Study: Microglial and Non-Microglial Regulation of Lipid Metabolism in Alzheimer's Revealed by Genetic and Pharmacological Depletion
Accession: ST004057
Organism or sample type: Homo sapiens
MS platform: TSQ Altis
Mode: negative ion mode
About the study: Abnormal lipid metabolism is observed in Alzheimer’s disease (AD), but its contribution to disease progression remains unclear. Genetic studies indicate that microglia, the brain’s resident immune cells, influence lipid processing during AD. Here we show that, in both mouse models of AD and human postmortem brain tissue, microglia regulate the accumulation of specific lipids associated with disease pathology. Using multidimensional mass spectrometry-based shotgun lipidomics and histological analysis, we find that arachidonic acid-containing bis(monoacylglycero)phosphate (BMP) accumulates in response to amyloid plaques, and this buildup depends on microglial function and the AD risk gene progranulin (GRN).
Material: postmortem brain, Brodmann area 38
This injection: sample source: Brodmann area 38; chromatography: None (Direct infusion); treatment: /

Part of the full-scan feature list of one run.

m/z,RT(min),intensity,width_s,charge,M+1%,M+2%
695.3,0.65,8.3e4,5,-,-,-
606.9,0.65,8.1e4,19,-,-,-
667.9,0.65,7.5e4,10,-,-,-
878.4,0.65,5.9e4,10,-,-,-
831.3,0.67,6.4e4,7,-,-,-
758.9,0.68,8.7e4,9,-,-,-
624.6,0.68,7.2e4,6,-,-,-
623.8,0.68,5.5e4,6,-,-,-
911.1,0.68,3.9e4,7,-,-,-
628.1,0.69,9.2e4,6,-,-,-
604.4,0.69,8.5e4,19,-,-,-
713.9,0.69,7.1e4,9,-,-,-
670.0,0.69,5.2e4,6,-,-,-
991.3,0.69,5.2e4,22,-,-,-
619.8,0.71,9.2e4,12,-,-,-
682.1,0.71,9.1e4,5,-,-,-
655.5,0.71,7.8e4,4,-,-,-
899.2,0.71,6.6e4,9,-,-,-
951.3,0.71,6.0e4,10,-,-,-
663.7,0.71,4.2e4,12,-,-,-
998.5,0.71,3.7e4,5,-,-,-
963.0,0.71,3.5e4,7,-,-,-
620.7,0.72,9.4e4,13,-,-,-
676.0,0.72,8.0e4,22,-,-,-
830.8,0.72,7.9e4,22,-,-,-
642.5,0.72,7.9e4,18,-,-,-
653.3,0.72,5.8e4,6,-,-,-
917.3,0.72,5.7e4,9,-,-,-
941.6,0.72,5.2e4,18,-,-,-
909.2,0.72,4.9e4,7,-,-,-
976.4,0.72,3.7e4,7,-,-,-
802.7,0.73,8.9e4,7,-,-,-
618.6,0.73,7.6e4,19,-,-,-
860.1,0.73,7.1e4,14,-,-,-
622.6,0.73,6.8e4,27,-,-,-
611.0,0.73,6.1e4,11,-,-,-
668.8,0.73,4.3e4,4,-,-,-
720.8,0.75,1.1e5,8,-,-,-
691.5,0.75,5.4e4,8,-,-,-
945.7,0.75,4.6e4,18,-,-,-
